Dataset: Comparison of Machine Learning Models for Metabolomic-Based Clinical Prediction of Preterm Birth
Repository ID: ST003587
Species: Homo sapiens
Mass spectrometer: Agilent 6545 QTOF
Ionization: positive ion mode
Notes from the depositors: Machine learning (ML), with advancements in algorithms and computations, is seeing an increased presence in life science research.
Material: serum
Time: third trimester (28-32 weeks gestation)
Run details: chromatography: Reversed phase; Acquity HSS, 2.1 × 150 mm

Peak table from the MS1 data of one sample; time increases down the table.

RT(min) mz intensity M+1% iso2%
6.22 233.115 8.8e2 - -
6.22 325.161 8.7e2 - -
6.23 236.128 8.6e2 - -
6.24 357.188 2.6e3 15 -
6.24 241.140 1.8e3 - -
6.24 361.219 6.2e2 - -
6.25 521.292 6.2e2 - -
6.25 341.192 5.7e2 - -
6.26 239.162 2.8e3 13 -
6.26 305.135 1.2e3 - -
6.26 180.048 9.7e2 - -
6.27 237.109 2.5e3 12 -
6.28 183.149 1.9e3 - -
6.28 197.078 1.9e3 - -
6.28 225.146 8.0e2 - -
6.28 590.410 5.2e2 - -
6.29 144.138 2.5e3 - -
6.30 355.171 5.2e2 - -
6.30 264.157 1.3e3 - -
6.31 267.120 2.5e3 15 -
6.31 249.109 1.1e3 - -
6.31 640.394 6.5e2 - -
6.31 291.120 6.3e2 - -
6.31 105.033 1.4e3 - -
6.32 255.120 1.9e3 - -
6.32 223.094 8.6e2 - -
6.32 227.127 6.3e2 - -
6.32 304.027 5.2e2 - -
6.33 639.391 2.6e3 - -
6.33 302.031 7.5e2 - -
6.33 326.982 5.6e2 - -
6.33 123.080 4.9e2 - -
6.33 261.109 1.5e3 - -
6.33 311.182 6.3e2 - -
6.35 132.004 1.4e3 - -
6.35 323.146 8.2e2 - -
6.35 363.216 1.6e3 26 -
6.35 177.091 6.9e2 - -
6.35 565.318 6.7e2 - -
6.35 117.069 6.1e2 - -
6.36 353.203 1.0e3 36 -
6.37 235.130 1.6e3 - -
6.37 279.156 9.4e2 - -
6.37 209.115 2.4e3 - -
6.37 299.146 2.1e3 12 -
6.38 222.146 2.2e3 13 -
6.38 683.417 1.3e3 - -
6.38 252.157 1.1e3 - -
6.40 197.115 7.8e2 - -
6.40 157.077 1.1e3 - -
6.40 242.115 5.6e2 - -
6.41 235.094 8.1e2 - -
6.41 375.216 1.3e3 40 -
6.42 285.130 9.0e2 - -
6.42 265.104 7.1e2 - -
6.43 255.193 1.2e3 - -
6.43 727.443 6.0e2 - -
6.43 609.344 5.1e2 - -
6.43 252.124 4.8e2 - -
6.43 337.162 2.8e3 17 -
6.43 144.138 1.0e3 - -
6.43 177.007 6.5e2 - -
6.44 134.096 1.5e3 - -
6.44 397.229 1.1e3 - -
6.45 293.135 1.4e3 - -
6.45 293.195 1.2e3 - -
6.45 329.156 1.1e3 - -
6.46 243.157 1.4e3 - -
6.46 81.520 7.7e2 - -
6.46 310.221 5.2e2 - -
6.46 195.099 2.8e3 - -
6.46 245.132 9.9e2 - -
6.46 105.033 5.6e2 - -
6.47 279.120 1.1e3 - -
6.47 297.167 5.5e2 - -
6.48 241.104 7.6e2 - -
6.48 341.193 7.5e2 - -
6.48 250.141 4.8e2 - -
6.48 246.243 1.8e3 - -
6.48 433.276 1.8e3 - -
6.48 241.177 7.5e2 - -
6.48 311.065 5.0e2 - -
6.51 419.242 9.5e2 - -
6.51 214.143 5.4e2 - -
6.51 478.305 5.7e2 - -
6.52 238.177 1.3e3 - -
6.52 192.107 6.2e2 - -
6.52 302.031 2.1e3 - -
6.53 304.028 1.3e3 - -
6.53 339.177 9.4e2 - -
6.53 107.085 8.6e2 - -
6.53 159.116 6.0e2 - -
6.53 219.174 1.8e3 - -
6.54 238.149 6.5e2 - -
6.54 477.302 2.6e3 - -
6.54 441.255 8.5e2 - -
6.56 193.120 2.0e3 - -
6.56 287.182 6.6e2 - -
6.57 432.256 1.8e3 - -
6.57 219.099 7.7e2 - -
6.57 291.120 5.8e2 - -
6.57 294.167 9.2e2 - -
6.58 121.088 2.0e3 - -
6.58 227.104 1.5e3 - -
6.58 263.125 2.1e3 - -
6.58 516.372 5.2e2 - -
6.59 521.328 3.3e3 21 -
6.59 122.096 1.0e3 - -
6.59 267.119 9.5e2 - -
6.59 463.269 6.0e2 - -
6.59 347.159 5.1e2 - -
6.59 144.138 2.0e3 - -
6.61 236.162 5.9e2 - -
6.61 208.133 5.3e2 - -
6.61 387.234 2.1e3 18 -
6.61 295.151 2.0e3 14 -
6.61 305.134 7.6e2 - -
6.61 211.132 5.4e2 - -
6.61 311.109 5.1e2 - -
6.62 261.169 9.7e2 - -
6.62 560.399 5.1e2 - -
6.62 170.575 4.9e2 - -
6.62 243.159 1.1e3 - -
6.62 285.165 9.6e2 - -
6.63 331.208 1.4e3 - -
6.63 214.143 8.4e2 - -
6.63 263.161 3.2e3 - -
6.64 156.138 9.2e2 - -
6.64 328.180 4.9e2 - -
6.65 285.130 8.9e2 - -
6.65 369.142 5.0e2 - -
6.67 609.381 3.3e3 23 -
6.67 195.099 4.8e2 - -
6.67 401.167 2.7e3 21 -
6.67 227.125 1.5e3 - -
6.68 109.101 2.1e3 - -
6.68 142.562 1.5e3 - -
6.68 289.096 1.1e3 - -
6.68 131.001 6.2e2 - -
6.69 183.101 1.1e3 - -
6.69 311.145 8.5e2 - -
6.69 604.425 4.9e2 - -
6.70 653.407 2.7e3 32 -
6.70 327.177 2.1e3 - -
6.71 170.154 7.0e2 - -
6.72 147.031 7.5e2 - -
6.72 271.115 1.8e3 - -
6.72 375.234 1.5e3 19 -
6.72 119.086 5.1e2 - -
6.73 265.177 7.6e2 - -
6.73 360.712 5.5e2 - -
6.74 356.279 8.2e2 - -
6.74 238.144 6.2e2 - -
6.74 253.177 6.2e2 - -
6.74 697.433 1.7e3 27 -
6.75 208.133 5.6e2 - -
6.75 360.211 1.4e3 - -
6.75 301.162 7.1e2 - -
6.76 253.140 1.2e3 - -
6.76 269.172 9.9e2 - -
6.77 297.130 1.2e3 - -
6.77 741.459 9.6e2 36 -
6.77 261.109 6.9e2 - -
6.78 382.224 1.9e3 37 -
6.78 177.089 1.0e3 - -
6.78 155.107 4.9e2 - -
6.78 226.973 1.8e3 - -
6.78 257.171 8.3e2 - -
6.79 356.218 8.8e2 - -
6.80 193.120 1.7e3 - -
6.80 237.109 1.5e3 - -
6.80 419.260 8.8e2 - -
6.80 123.080 7.6e2 - -
6.80 401.760 5.7e2 - -
6.81 173.165 5.1e2 - -
6.82 369.224 6.0e2 - -
6.82 210.146 2.8e3 - -
6.82 404.237 2.0e3 36 -
6.82 345.187 5.5e2 - -
6.83 339.177 5.2e2 - -
6.83 623.360 5.1e2 - -
6.83 426.250 1.6e3 40 -
6.83 188.164 1.5e3 - -
6.83 423.772 6.2e2 47 -
6.83 126.549 5.0e2 - -
6.84 406.219 5.1e2 - -
6.84 585.269 5.6e2 - -
6.85 448.264 1.3e3 56 -
6.85 463.286 6.1e2 - -
6.85 292.190 6.0e2 - -
6.86 219.174 1.4e3 - -
6.86 445.786 8.0e2 - -
6.87 277.141 9.2e2 - -
6.88 347.158 6.3e2 - -
6.88 315.177 3.0e3 17 -
6.88 470.277 1.1e3 41 -
6.88 467.799 5.3e2 - -
6.89 369.141 1.2e3 - -
6.89 264.158 1.2e3 - -
6.89 389.214 7.5e2 - -
6.90 137.096 8.1e2 - -
6.90 492.289 7.8e2 50 -
6.90 109.101 5.7e2 - -
6.91 259.054 1.2e3 - -
6.91 323.146 8.3e2 - -
6.91 301.198 2.4e3 16 -
6.91 298.073 1.0e3 - -
6.91 142.056 8.9e2 - -
6.91 202.120 6.6e2 - -
6.91 107.085 5.8e2 - -
6.91 112.036 5.3e2 - -
6.92 271.151 2.0e3 - -
6.92 157.122 1.2e3 - -
6.92 203.128 9.8e2 - -
6.92 282.101 9.0e2 - -
6.92 302.044 8.1e2 - -
6.92 153.091 7.5e2 - -
6.92 287.079 6.7e2 - -
6.92 180.138 6.6e2 - -
6.92 355.172 5.6e2 - -
6.93 449.211 2.2e3 20 -
6.93 125.096 1.6e3 - -
6.93 222.101 1.5e3 24 -
6.93 132.549 1.5e3 - -
6.93 443.194 8.5e2 - -
6.93 149.540 6.8e2 - -
6.93 303.242 5.4e2 - -
6.93 135.080 5.0e2 - -
6.94 226.180 3.4e3 12 -
6.94 244.190 2.9e3 13 -
6.95 241.119 1.6e3 - -
6.95 339.141 6.4e2 - -
6.96 423.198 8.4e2 - -
6.96 279.039 2.3e3 - -
6.96 158.154 1.0e3 - -
6.96 123.116 5.2e2 - -
6.97 514.302 5.3e2 - -
6.97 355.208 5.3e2 - -
6.97 163.039 4.9e2 - -
6.98 256.130 8.7e2 - -
6.98 433.240 5.3e2 - -
6.98 313.161 1.7e3 - -
6.98 193.120 9.8e2 - -
7.00 265.104 1.2e3 - -
7.00 337.162 7.6e2 - -
7.01 195.099 5.2e2 - -
7.01 237.109 2.0e3 - -
7.02 209.151 9.9e2 - -
7.02 186.956 8.3e2 - -
7.02 169.086 6.1e2 - -
7.02 275.127 4.9e2 - -
7.03 253.140 1.8e3 - -
7.03 186.149 7.6e2 - -
7.04 283.151 1.3e3 - -
7.04 101.949 8.3e2 - -
7.05 233.114 1.6e3 - -
7.05 265.141 1.1e3 - -
7.05 96.960 5.7e2 - -
7.06 313.198 1.1e3 - -
7.06 442.336 7.6e2 - -
7.06 337.197 4.8e2 - -
7.06 249.146 1.3e3 - -
7.06 292.152 9.1e2 - -
7.07 535.344 1.4e3 - -
7.07 381.187 6.0e2 - -
7.07 90.008 6.5e2 - -
7.08 236.162 1.2e3 - -
7.09 491.316 1.2e3 24 -
7.09 251.125 1.6e3 - -
7.09 291.120 4.9e2 - -
7.10 279.156 2.9e3 13 -
7.10 579.370 2.0e3 24 -
7.10 253.105 1.5e3 - -
7.10 191.164 9.6e2 - -
7.10 219.099 7.5e2 - -
7.11 113.963 2.1e3 - -
7.11 285.203 8.3e2 - -
7.11 624.399 6.3e2 - -
7.11 311.182 1.1e3 - -
7.12 251.162 8.5e2 - -
7.12 667.422 2.1e3 33 -
7.12 389.232 1.8e3 - -
7.12 585.269 6.8e2 - -
7.12 279.120 6.0e2 - -
7.13 623.396 2.1e3 - -
7.13 253.177 1.7e3 - -
7.13 84.959 1.3e3 - -
7.13 367.720 4.8e2 - -
7.14 263.125 1.8e3 - -
7.14 711.448 1.6e3 31 -
7.14 255.156 5.7e2 - -
7.15 341.193 2.2e3 17 -
7.15 490.297 1.8e3 - -
7.15 423.199 1.1e3 - -
7.15 142.041 9.2e2 - -
7.15 411.245 2.0e3 - -
7.15 367.218 1.2e3 - -
7.15 121.528 7.8e2 - -
7.15 270.206 7.0e2 - -
7.15 123.080 5.7e2 - -
7.16 145.065 1.5e3 - -
7.16 117.069 9.9e2 - -
7.16 185.057 6.6e2 - -
7.16 433.258 2.2e3 16 -
7.16 292.188 8.3e2 - -
7.17 755.474 8.9e2 44 -
7.17 389.734 7.2e2 - -
7.17 799.500 6.3e2 - -
7.17 125.096 9.6e2 - -
7.17 430.780 7.4e2 - -
7.18 313.134 3.2e3 15 -
7.18 329.104 1.6e3 - -
7.18 320.182 1.5e3 - -
7.18 158.154 1.4e3 - -
7.18 185.569 1.3e3 - -
7.18 587.308 1.1e3 - -
7.18 171.101 1.1e3 - -
7.18 382.144 8.0e2 - -
7.18 292.211 7.6e2 - -
7.18 369.122 4.9e2 - -
7.19 157.070 3.1e3 18 -
7.19 294.159 1.8e3 28 -
7.19 239.164 1.4e3 - -
7.19 328.096 9.3e2 - -
7.19 433.760 9.1e2 - -
7.19 408.767 6.9e2 49 -
7.19 219.175 6.3e2 - -
7.19 243.136 6.3e2 - -
7.19 221.153 5.5e2 - -
7.19 373.219 2.2e3 - -
7.19 263.161 2.1e3 18 -
7.19 227.059 1.6e3 - -
7.19 359.137 1.3e3 - -
7.19 411.747 8.3e2 - -
7.19 477.786 7.1e2 41 -
7.19 203.094 5.2e2 - -
7.20 301.198 9.6e2 - -
7.20 455.773 8.7e2 33 -
7.20 452.794 8.3e2 - -
7.21 626.352 2.9e3 30 -
7.21 648.333 1.8e3 29 -
7.21 389.244 1.4e3 - -
7.21 321.166 5.7e2 - -
7.21 455.271 1.7e3 17 -
7.21 477.285 1.6e3 18 -
7.21 277.119 1.0e3 32 -
7.21 332.653 6.7e2 43 -
7.21 380.279 6.0e2 - -
7.21 496.820 5.6e2 - -
7.21 444.280 4.8e2 - -
7.22 474.806 7.6e2 - -
7.22 353.193 7.3e2 - -
7.22 279.053 5.3e2 - -
7.22 160.544 2.5e3 16 -
7.22 138.549 1.7e3 - -
7.22 488.300 8.2e2 35 -
7.22 241.107 7.5e2 - -
7.22 390.225 7.2e2 - -
7.22 336.052 6.8e2 - -
7.22 325.059 5.3e2 - -
7.22 320.080 4.9e2 - -
7.22 553.230 4.9e2 - -
7.23 263.088 2.4e3 14 -
7.23 285.071 1.8e3 - -
7.23 499.297 1.3e3 - -
7.23 285.166 9.2e2 - -
7.23 466.315 7.8e2 - -
7.23 260.080 7.2e2 - -
7.23 130.534 6.8e2 - -
7.23 478.351 1.3e3 31 -
7.24 249.107 2.3e3 22 -
7.24 339.177 6.2e2 - -
7.24 521.812 5.1e2 - -
7.25 217.120 1.0e3 - -
7.25 499.799 6.5e2 - -
7.25 219.159 3.0e3 - -
7.25 266.145 1.3e3 - -
7.25 150.072 1.1e3 - -
7.25 497.205 6.8e2 - -
7.25 361.161 6.1e2 - -
7.25 396.217 4.8e2 - -
7.26 131.001 2.4e3 - -
7.26 291.156 1.5e3 - -
7.26 320.100 1.1e3 - -
7.26 172.028 1.0e3 - -
7.26 313.097 9.1e2 - -
7.26 57.069 9.0e2 - -
7.26 170.083 8.9e2 - -
7.26 358.182 7.8e2 - -
7.26 543.324 7.2e2 - -
7.26 246.118 6.2e2 - -
7.26 466.325 6.1e2 - -
7.26 175.080 6.0e2 - -
7.26 521.263 5.6e2 - -
7.26 319.082 5.3e2 - -
7.26 188.000 2.3e3 - -
7.26 127.112 2.1e3 - -
7.26 347.208 1.2e3 33 -
7.26 109.101 8.2e2 - -
7.26 565.337 4.9e2 - -
